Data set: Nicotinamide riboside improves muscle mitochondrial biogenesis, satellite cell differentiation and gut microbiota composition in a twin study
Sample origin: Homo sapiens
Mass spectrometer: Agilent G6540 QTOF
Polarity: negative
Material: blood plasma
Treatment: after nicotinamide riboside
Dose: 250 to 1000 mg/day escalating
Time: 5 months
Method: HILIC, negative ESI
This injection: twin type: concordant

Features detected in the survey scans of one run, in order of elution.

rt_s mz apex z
679 352.994 9.5e2 -
679 392.990 1.2e3 -
679 242.989 1.0e3 -
679 795.003 9.9e2 -
679 835.005 9.9e2 -
679 304.994 9.7e2 -
679 716.994 9.7e2 -
679 222.997 9.7e2 -
679 1007.008 9.2e2 -
679 862.998 9.1e2 -
679 859.004 8.4e2 -
680 292.988 1.3e3 -
680 576.995 1.1e3 -
680 719.004 1.1e3 1
680 590.998 1.1e3 -
680 364.995 9.9e2 -
680 328.989 9.6e2 -
680 818.999 9.1e2 -
681 530.999 1.2e3 -
681 291.006 1.2e3 -
681 1015.013 1.1e3 -
681 991.009 8.9e2 -
681 771.014 8.7e2 -
681 851.001 8.5e2 -
681 588.996 1.2e3 -
681 955.006 9.5e2 -
681 915.006 9.3e2 -
682 256.987 1.3e3 -
682 417.001 1.3e3 -
682 250.992 1.2e3 -
682 378.995 1.2e3 -
682 534.997 1.2e3 -
682 488.991 1.2e3 -
682 787.001 1.1e3 -
682 412.991 1.0e3 -
682 763.007 1.0e3 -
682 558.992 9.2e2 -
682 223.000 9.1e2 -
682 879.009 9.0e2 -
683 525.000 1.2e3 -
683 769.001 1.2e3 -
683 761.004 1.2e3 -
683 909.004 8.4e2 -
683 617.000 1.1e3 -
683 302.989 1.1e3 -
683 280.987 1.0e3 -
683 620.992 1.0e3 -
683 364.988 9.6e2 -
683 921.004 9.5e2 -
684 513.001 1.2e3 -
684 911.009 9.3e2 -
684 212.997 9.2e2 -
684 916.995 8.9e2 -
684 789.000 8.8e2 -
684 246.997 8.3e2 -
684 656.999 1.2e3 -
684 468.994 1.2e3 -
684 642.999 1.1e3 -
684 438.991 1.1e3 -
684 861.003 9.6e2 -
685 480.996 1.3e3 -
685 180.990 1.2e3 -
685 739.003 1.1e3 -
685 508.990 1.1e3 -
685 695.006 1.0e3 -
685 570.995 9.3e2 -
685 442.999 9.0e2 -
685 807.002 8.6e2 -
685 843.007 8.5e2 -
685 240.992 8.5e2 -
685 282.999 8.4e2 -
686 629.001 1.1e3 -
686 398.996 1.1e3 -
686 622.993 8.9e2 -
686 328.998 8.2e2 -
686 669.001 1.3e3 -
686 447.003 1.2e3 -
686 751.002 1.1e3 -
686 961.011 1.0e3 -
686 266.992 8.3e2 -
687 615.000 1.2e3 -
687 366.991 1.2e3 -
687 704.996 1.2e3 -
687 799.003 1.0e3 -
687 330.998 9.7e2 -
687 732.997 9.7e2 -
687 772.996 9.6e2 -
687 871.006 9.0e2 -
687 316.995 9.0e2 -
688 699.001 1.2e3 -
688 500.998 1.2e3 -
688 320.991 1.1e3 -
688 887.010 8.6e2 -
688 859.004 8.4e2 -
689 368.994 1.2e3 -
689 664.995 1.1e3 -
689 723.009 1.0e3 -
689 985.007 9.4e2 -
689 947.007 8.9e2 -
689 819.007 8.5e2 -
689 296.999 1.2e3 -
689 701.005 1.1e3 -
689 782.999 9.7e2 -
689 903.006 8.8e2 -
689 119.036 8.3e2 -
690 820.996 9.4e2 -
690 406.994 1.3e3 -
690 741.003 1.1e3 -
690 867.008 1.0e3 -
690 364.994 9.7e2 -
690 703.004 9.1e2 -
690 791.000 9.1e2 -
690 288.995 8.7e2 -
691 675.001 1.1e3 -
691 601.002 1.1e3 -
691 807.006 9.6e2 -
691 809.006 9.3e2 -
691 975.012 8.9e2 -
691 877.008 8.8e2 -
691 853.002 8.8e2 -
692 659.002 1.2e3 -
692 712.996 9.6e2 -
692 737.009 8.9e2 1
692 875.006 1.1e3 -
692 895.006 1.1e3 -
693 510.996 1.2e3 -
693 869.004 8.9e2 -
693 811.006 8.6e2 -
693 113.989 8.6e2 -
693 722.999 8.5e2 -
694 446.996 1.2e3 -
694 687.002 1.2e3 -
694 466.992 1.2e3 -
694 625.001 1.1e3 -
694 274.992 1.0e3 -
694 825.011 8.3e2 -
695 352.991 1.2e3 -
695 713.007 1.0e3 -
695 709.001 1.0e3 -
695 1011.017 8.9e2 -
695 864.996 8.8e2 -
695 863.008 8.7e2 -
695 843.001 8.3e2 -
695 465.002 1.3e3 -
695 474.992 1.1e3 -
695 793.006 1.0e3 -
695 791.011 9.6e2 -
695 939.007 9.4e2 -
696 591.000 1.2e3 -
696 753.004 1.2e3 -
696 573.002 1.1e3 -
696 855.007 1.1e3 -
696 835.003 9.7e2 -
696 761.009 8.9e2 -
697 545.003 1.1e3 -
697 751.004 1.1e3 -
697 330.989 1.0e3 -
697 787.013 9.8e2 -
697 951.005 9.4e2 -
697 579.000 1.2e3 -
697 813.005 1.1e3 -
697 250.993 1.0e3 -
697 278.989 1.0e3 -
697 291.001 9.9e2 -
698 763.002 1.2e3 -
698 683.001 1.1e3 -
698 847.004 9.6e2 -
698 679.006 9.5e2 -
698 284.996 9.4e2 -
698 881.007 9.3e2 -
698 885.001 9.0e2 -
698 280.990 8.8e2 -
698 348.992 1.2e3 -
698 512.998 1.2e3 -
698 484.994 1.1e3 -
698 737.010 1.1e3 -
698 765.001 1.0e3 -
699 777.009 1.1e3 -
699 624.996 9.8e2 -
699 703.003 9.6e2 -
699 873.004 9.1e2 -
700 598.996 1.2e3 -
700 643.006 1.1e3 -
700 647.006 1.1e3 -
700 845.003 9.8e2 -
700 348.999 8.7e2 -
700 274.993 1.2e3 -
700 697.003 1.1e3 -
700 421.002 1.1e3 -
700 272.997 1.0e3 -
700 803.002 1.0e3 -
700 825.005 9.3e2 -
701 576.997 1.2e3 -
701 627.002 1.2e3 -
701 797.000 9.5e2 -
701 398.998 9.4e2 -
701 859.006 9.3e2 -
701 935.006 9.2e2 -
701 941.016 9.0e2 -
701 414.993 1.2e3 -
701 499.001 1.2e3 -
701 773.002 1.2e3 -
701 628.994 1.1e3 -
701 693.003 1.1e3 -
702 334.991 1.3e3 -
702 833.006 1.2e3 -
702 712.996 1.2e3 -
702 448.997 1.2e3 -
702 823.006 1.1e3 -
702 771.006 1.1e3 -
702 568.995 1.1e3 -
702 755.000 1.0e3 -
702 791.001 1.0e3 -
702 330.986 9.3e2 -
702 839.014 8.8e2 -
702 901.009 8.7e2 -
702 949.006 8.4e2 -
703 428.997 1.2e3 -
703 392.991 1.2e3 -
703 510.994 1.2e3 -
703 530.998 1.2e3 -
703 240.992 1.2e3 -
703 638.999 1.1e3 -
703 500.990 9.7e2 -
703 256.989 9.5e2 -
703 182.990 8.4e2 -
703 278.990 8.0e2 -
703 496.998 1.2e3 -
703 524.990 1.2e3 -
703 909.006 9.7e2 -
703 873.000 8.5e2 -
704 236.981 1.1e3 -
704 675.005 1.1e3 -
704 811.003 1.1e3 -
704 815.005 1.1e3 -
704 891.006 1.0e3 -
704 320.999 9.9e2 -
704 893.007 9.9e2 -
704 771.003 9.8e2 -
704 304.999 9.5e2 -
704 817.013 9.4e2 -
704 254.989 9.0e2 -
704 1021.006 8.6e2 -
704 925.011 8.6e2 -
705 725.004 1.2e3 -
705 702.993 1.1e3 -
705 851.006 9.5e2 -
705 663.002 1.2e3 -
705 550.999 1.1e3 -
705 224.997 1.1e3 -
705 817.003 9.0e2 -
705 328.999 8.4e2 -
706 446.998 1.2e3 -
706 481.000 1.0e3 -
706 629.005 1.0e3 -
706 883.007 9.9e2 -
706 969.009 8.4e2 -
706 458.994 1.2e3 -
706 410.997 1.2e3 -
706 305.001 1.1e3 -
706 354.991 1.0e3 -
706 704.997 1.0e3 -
706 1033.995 8.8e2 -
706 895.007 8.6e2 -
706 386.999 8.6e2 -
707 819.002 1.2e3 -
707 681.009 1.1e3 -
707 773.013 9.9e2 -
707 903.007 8.3e2 -
707 855.002 8.1e2 -
708 460.995 1.1e3 -
708 292.990 1.1e3 -
708 737.003 1.0e3 -
708 965.008 8.6e2 -
708 242.989 8.3e2 -
708 913.007 8.3e2 -
708 785.018 8.1e2 -
708 703.002 1.1e3 -
708 524.999 1.1e3 -
708 759.006 1.1e3 -
708 734.999 1.0e3 -
708 342.993 9.9e2 -
708 280.987 9.6e2 -
708 689.010 9.5e2 -
709 520.996 1.3e3 -
709 456.993 1.2e3 -
709 583.004 1.2e3 -
709 240.990 1.1e3 -
709 865.009 1.0e3 -
709 236.984 1.0e3 -
709 953.014 9.2e2 -
709 747.006 9.1e2 -
709 534.996 1.2e3 -
709 649.006 1.1e3 -
709 887.000 1.1e3 -
709 767.003 1.1e3 -
709 841.001 9.4e2 -
709 833.012 8.8e2 -
709 252.987 8.4e2 -
710 512.998 1.3e3 -
710 256.987 1.2e3 -
710 607.001 1.2e3 -
710 847.001 1.1e3 -
710 823.002 1.1e3 -
710 730.997 9.2e2 -
711 404.995 1.1e3 -
711 899.005 1.0e3 -
711 652.999 1.0e3 -
711 310.994 9.7e2 -
711 486.996 1.2e3 -
711 635.006 1.0e3 -
711 312.989 9.2e2 -
711 852.999 8.5e2 -
711 871.010 8.2e2 -
712 438.993 1.2e3 -
712 602.998 1.2e3 -
712 410.990 1.2e3 -
712 1005.011 8.1e2 -
712 278.990 1.3e3 -
712 262.994 1.3e3 -
712 707.004 1.2e3 -
712 671.007 1.0e3 -
712 748.999 9.3e2 -
712 893.017 8.1e2 -
713 362.992 1.2e3 -
713 915.012 8.9e2 -
713 897.012 8.4e2 -
714 352.992 1.1e3 -
714 360.993 1.0e3 -
714 336.993 9.6e2 -
714 909.008 9.5e2 -
714 460.992 8.9e2 -
714 943.005 8.9e2 -
714 412.995 1.3e3 -
714 486.991 1.1e3 -
714 713.004 1.1e3 -
714 863.009 9.3e2 -
714 793.000 9.3e2 -
714 766.996 8.8e2 -
714 809.002 8.5e2 -
715 378.995 1.3e3 -
715 629.005 1.2e3 -
715 524.997 1.2e3 -
715 282.995 1.0e3 -
715 900.999 9.6e2 -
715 802.999 9.0e2 -
715 328.997 8.9e2 -
715 893.007 8.5e2 -
716 364.992 1.2e3 -
716 302.989 1.2e3 -
716 692.994 1.0e3 -
716 312.995 9.4e2 -
716 534.993 1.1e3 -
716 697.008 9.9e2 -
716 807.001 9.1e2 -
716 931.005 8.9e2 -
716 705.006 8.7e2 -
716 247.000 8.4e2 -
717 354.995 1.2e3 -
717 494.998 1.2e3 -
717 507.001 1.1e3 -
717 688.998 1.0e3 -
717 320.998 9.4e2 -
717 643.003 1.3e3 -
717 570.995 1.2e3 -
717 639.000 1.2e3 -
717 292.986 1.2e3 -
717 669.002 1.1e3 -
717 429.000 1.1e3 -
717 192.991 1.0e3 -
717 236.979 9.9e2 -
717 825.005 9.8e2 -
717 739.011 9.3e2 -
717 176.998 8.7e2 -
717 979.018 8.6e2 -
717 200.999 8.3e2 -
718 556.999 1.3e3 -
718 342.994 1.2e3 -
718 543.006 1.2e3 -
718 749.003 1.1e3 -
718 568.997 1.1e3 -
718 791.000 1.1e3 -
718 627.002 1.0e3 -
718 462.990 9.8e2 -
718 262.992 9.1e2 -
718 949.006 8.6e2 -
718 835.007 8.2e2 -
719 529.000 1.2e3 -
719 420.996 1.2e3 -
719 480.993 1.2e3 -
719 322.994 1.1e3 -
719 686.999 1.1e3 -
719 513.002 1.0e3 -
719 811.008 9.4e2 -
719 334.990 9.3e2 -
719 480.997 1.2e3 -
719 619.000 1.2e3 -
719 755.003 1.0e3 -
719 859.007 9.8e2 -
719 885.006 9.3e2 -
